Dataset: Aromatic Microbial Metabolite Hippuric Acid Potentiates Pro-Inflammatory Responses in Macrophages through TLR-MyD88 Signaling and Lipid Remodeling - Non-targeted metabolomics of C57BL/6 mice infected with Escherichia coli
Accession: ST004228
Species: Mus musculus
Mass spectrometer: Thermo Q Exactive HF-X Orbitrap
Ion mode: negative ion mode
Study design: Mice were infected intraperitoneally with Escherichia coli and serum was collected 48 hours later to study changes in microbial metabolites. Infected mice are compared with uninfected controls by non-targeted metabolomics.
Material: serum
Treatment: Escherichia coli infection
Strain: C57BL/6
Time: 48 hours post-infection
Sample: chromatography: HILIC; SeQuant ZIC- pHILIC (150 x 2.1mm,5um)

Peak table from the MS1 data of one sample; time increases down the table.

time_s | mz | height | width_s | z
12 | 163.1129 | 8.5e5 | 10 | -
13 | 112.9856 | 2.8e6 | 21 | -
13 | 76.9700 | 5.4e5 | 6 | -
13 | 213.0154 | 4.3e5 | 29 | -
17 | 75.0088 | 2.0e6 | 14 | -
19 | 89.0244 | 9.2e5 | 3 | -
20 | 76.9701 | 5.8e5 | 9 | -
21 | 121.0295 | 2.1e6 | 19 | -
21 | 115.0764 | 2.1e6 | 8 | -
21 | 87.0452 | 1.6e6 | 15 | -
22 | 237.1247 | 2.6e6 | 5 | -
22 | 157.1234 | 2.4e6 | 5 | -
22 | 89.0245 | 9.5e5 | 13 | -
24 | 73.0295 | 9.5e5 | 13 | -
27 | 75.0087 | 1.9e6 | 6 | -
28 | 163.1129 | 8.4e5 | 13 | -
29 | 138.0197 | 2.9e6 | 17 | -
29 | 237.1246 | 2.7e6 | 7 | -
29 | 91.0221 | 2.5e6 | 15 | -
29 | 157.1234 | 2.5e6 | 7 | -
29 | 115.0764 | 2.1e6 | 7 | -
29 | 101.0608 | 1.8e6 | 15 | -
29 | 89.0244 | 9.9e5 | 14 | -
29 | 76.9700 | 6.1e5 | 9 | -
31 | 112.9856 | 2.7e6 | 13 | -
33 | 116.9285 | 6.4e5 | 34 | -
34 | 75.0087 | 1.8e6 | 8 | -
35 | 163.1129 | 8.9e5 | 7 | -
35 | 85.0295 | 6.9e5 | 56 | -
36 | 121.0295 | 2.1e6 | 8 | -
42 | 75.0088 | 1.9e6 | 10 | -
42 | 76.9700 | 6.7e5 | 9 | -
43 | 138.0196 | 3.0e6 | 32 | -
43 | 91.0221 | 2.6e6 | 23 | -
43 | 115.0764 | 2.2e6 | 24 | -
47 | 143.1077 | 2.7e6 | 32 | -
47 | 112.9856 | 2.5e6 | 5 | -
47 | 121.0295 | 2.0e6 | 10 | -
47 | 213.0155 | 4.0e5 | 11 | -
48 | 73.0295 | 9.5e5 | 6 | -
49 | 76.9701 | 6.3e5 | 8 | -
51 | 121.0295 | 1.9e6 | 5 | -
51 | 75.0087 | 1.9e6 | 7 | -
52 | 163.1129 | 8.8e5 | 3 | -
53 | 89.0244 | 9.6e5 | 16 | -
53 | 213.0154 | 3.6e5 | 9 | -
56 | 112.9857 | 2.5e6 | 9 | -
58 | 112.9856 | 2.8e6 | 8 | -
58 | 75.0087 | 1.9e6 | 8 | -
58 | 172.9579 | 6.7e5 | 56 | -
59 | 115.0764 | 2.1e6 | 7 | -
59 | 135.9709 | 4.4e5 | 16 | -
63 | 76.9700 | 6.3e5 | 15 | -
65 | 112.9856 | 2.7e6 | 5 | -
65 | 75.0087 | 1.9e6 | 3 | -
65 | 172.9579 | 7.0e5 | 8 | -
67 | 138.0196 | 2.8e6 | 34 | -
69 | 76.9700 | 5.7e5 | 8 | -
69 | 309.0164 | 2.3e5 | 6 | -
72 | 302.2253 | 3.1e5 | 5 | -
73 | 266.2255 | 1.3e6 | 9 | 2
73 | 743.4144 | 5.6e5 | 6 | -
73 | 252.2099 | 4.2e5 | 5 | -
73 | 286.2227 | 1.9e5 | 5 | -
73 | 166.0510 | 1.8e5 | 5 | -
74 | 278.2255 | 2.1e6 | 6 | 2
74 | 489.2781 | 1.3e6 | 10 | -
74 | 479.3204 | 1.3e6 | 6 | -
74 | 687.3514 | 1.2e6 | 7 | 1
74 | 288.2384 | 1.1e6 | 6 | -
74 | 339.2000 | 1.1e6 | 7 | -
74 | 250.1941 | 9.1e5 | 5 | -
74 | 279.7350 | 8.8e5 | 5 | -
74 | 289.2461 | 6.6e5 | 5 | -
74 | 557.4581 | 4.9e5 | 6 | -
74 | 267.7348 | 4.1e5 | 3 | -
74 | 533.4583 | 3.9e5 | 5 | -
75 | 511.2599 | 2.3e6 | 7 | 1
75 | 307.1553 | 1.8e6 | 8 | -
75 | 349.2420 | 1.6e6 | 9 | -
75 | 341.2700 | 1.3e6 | 9 | -
75 | 477.3048 | 1.1e6 | 6 | -
76 | 295.2641 | 3.6e6 | 8 | -
76 | 325.1845 | 3.5e6 | 8 | 1
76 | 311.2956 | 2.6e6 | 8 | -
76 | 279.1639 | 2.4e6 | 9 | -
76 | 297.2798 | 2.0e6 | 9 | -
76 | 81.8100 | 1.6e6 | 7 | -
76 | 355.2645 | 1.6e6 | 8 | -
76 | 357.2802 | 1.4e6 | 9 | -
76 | 297.1528 | 1.2e6 | 9 | -
76 | 339.3269 | 1.1e6 | 6 | -
76 | 883.5361 | 1.1e6 | 6 | -
76 | 70.0608 | 8.7e5 | 9 | -
76 | 337.3115 | 8.6e5 | 3 | -
77 | 70.8169 | 3.5e6 | 8 | -
77 | 344.1538 | 3.1e6 | 7 | -
77 | 70.8175 | 2.8e6 | 9 | -
77 | 81.8092 | 2.0e6 | 7 | -
77 | 70.5638 | 2.0e6 | 8 | -
77 | 265.2174 | 1.8e6 | 9 | -
77 | 561.4896 | 1.8e6 | 7 | -
77 | 282.2431 | 1.8e6 | 10 | -
77 | 70.5645 | 1.7e6 | 9 | -
77 | 347.2591 | 1.6e6 | 8 | -
77 | 325.2176 | 1.4e6 | 10 | -
77 | 857.5208 | 1.3e6 | 9 | -
77 | 69.3058 | 1.0e6 | 9 | -
77 | 66.9431 | 9.7e5 | 9 | -
77 | 282.6266 | 9.0e5 | 11 | -
77 | 559.4741 | 7.9e5 | 12 | -
77 | 71.0683 | 7.6e5 | 11 | -
77 | 251.1296 | 5.9e5 | 10 | -
79 | 298.2470 | 2.0e6 | 6 | -
79 | 70.0600 | 1.7e6 | 8 | -
79 | 299.2592 | 1.5e6 | 9 | -
79 | 563.5051 | 1.4e6 | 6 | -
79 | 535.4738 | 1.4e6 | 7 | -
79 | 272.2313 | 1.0e6 | 15 | -
79 | 279.8807 | 1.0e6 | 7 | -
79 | 71.0678 | 9.2e5 | 8 | -
79 | 66.7084 | 8.9e5 | 10 | -
79 | 280.5964 | 8.6e5 | 7 | -
79 | 75.8098 | 8.1e5 | 7 | -
79 | 75.8092 | 7.4e5 | 9 | -
79 | 268.2407 | 7.1e5 | 9 | -
79 | 213.0155 | 6.4e5 | 46 | -
80 | 267.1968 | 2.9e6 | 7 | -
80 | 293.2125 | 2.2e6 | 9 | -
80 | 213.1861 | 1.8e6 | 7 | -
80 | 281.2631 | 1.7e6 | 7 | -
80 | 69.3053 | 1.1e6 | 8 | -
80 | 291.1965 | 1.1e6 | 8 | -
80 | 70.0606 | 9.1e5 | 9 | -
80 | 209.1547 | 9.0e5 | 12 | -
80 | 281.2691 | 8.7e5 | 10 | -
80 | 296.2678 | 8.2e5 | 9 | -
80 | 248.0802 | 6.8e5 | 13 | -
81 | 237.1497 | 3.2e6 | 8 | -
81 | 247.1707 | 2.1e6 | 8 | -
81 | 645.3406 | 2.0e6 | 6 | -
81 | 293.1759 | 1.7e6 | 11 | -
81 | 195.1391 | 1.6e6 | 9 | -
81 | 211.1705 | 1.6e6 | 8 | -
81 | 420.3252 | 1.1e6 | 4 | -
81 | 237.1863 | 7.9e5 | 17 | -
81 | 277.8802 | 7.3e5 | 7 | -
82 | 215.1654 | 3.4e6 | 6 | -
82 | 711.4244 | 3.1e6 | 7 | 1
82 | 221.1548 | 2.3e6 | 8 | -
82 | 243.1967 | 1.7e6 | 13 | -
82 | 489.2614 | 1.4e6 | 7 | -
82 | 335.2231 | 1.3e6 | 7 | -
82 | 163.1129 | 1.0e6 | 65 | -
83 | 547.2669 | 3.4e6 | 6 | -
83 | 313.2386 | 1.9e6 | 12 | -
83 | 167.0713 | 1.7e6 | 7 | -
83 | 657.3405 | 1.6e6 | 8 | -
83 | 313.0787 | 1.5e6 | 6 | -
83 | 77.2715 | 1.3e6 | 6 | -
83 | 743.4144 | 1.1e6 | 7 | -
83 | 77.2722 | 9.3e5 | 6 | -
83 | 264.1318 | 9.2e5 | 7 | -
83 | 211.1341 | 7.4e5 | 12 | -
83 | 709.4086 | 6.8e5 | 7 | -
83 | 250.1453 | 6.6e5 | 26 | -
84 | 171.1391 | 3.0e6 | 22 | -
84 | 223.0286 | 2.1e6 | 12 | -
84 | 187.1340 | 1.6e6 | 4 | -
84 | 169.1235 | 1.4e6 | 6 | -
84 | 727.4192 | 9.2e5 | 7 | 1
84 | 185.1547 | 8.5e5 | 4 | -
84 | 629.3456 | 7.2e5 | 7 | -
84 | 270.1714 | 6.9e5 | 7 | -
84 | 149.0095 | 6.4e5 | 6 | -
84 | 327.2544 | 4.5e5 | 10 | -
84 | 183.1391 | 4.2e5 | 17 | -
85 | 253.1448 | 2.9e6 | 7 | -
85 | 221.0821 | 1.2e6 | 6 | -
85 | 895.5925 | 9.0e5 | 7 | -
85 | 713.4032 | 9.0e5 | 6 | 1
85 | 699.4971 | 5.3e5 | 7 | -
85 | 68.9957 | 4.3e5 | 27 | -
85 | 279.1641 | 4.0e5 | 4 | -
85 | 199.1341 | 3.4e5 | 22 | -
85 | 447.0646 | 3.4e5 | 4 | -
85 | 225.0078 | 3.3e5 | 12 | -
85 | 224.0282 | 2.7e5 | 19 | -
86 | 866.5577 | 3.2e6 | 19 | 1
86 | 75.0087 | 2.1e6 | 31 | -
86 | 842.5577 | 1.9e6 | 20 | 1
86 | 427.1724 | 1.8e6 | 7 | -
86 | 844.5735 | 1.3e6 | 24 | 1
86 | 156.1155 | 1.0e6 | 9 | -
86 | 449.3044 | 7.2e5 | 11 | -
86 | 299.0264 | 6.6e5 | 15 | -
86 | 840.5419 | 4.5e5 | 16 | -
86 | 295.1551 | 4.4e5 | 13 | -
86 | 822.5796 | 3.2e5 | 6 | -
86 | 235.1343 | 3.2e5 | 15 | -
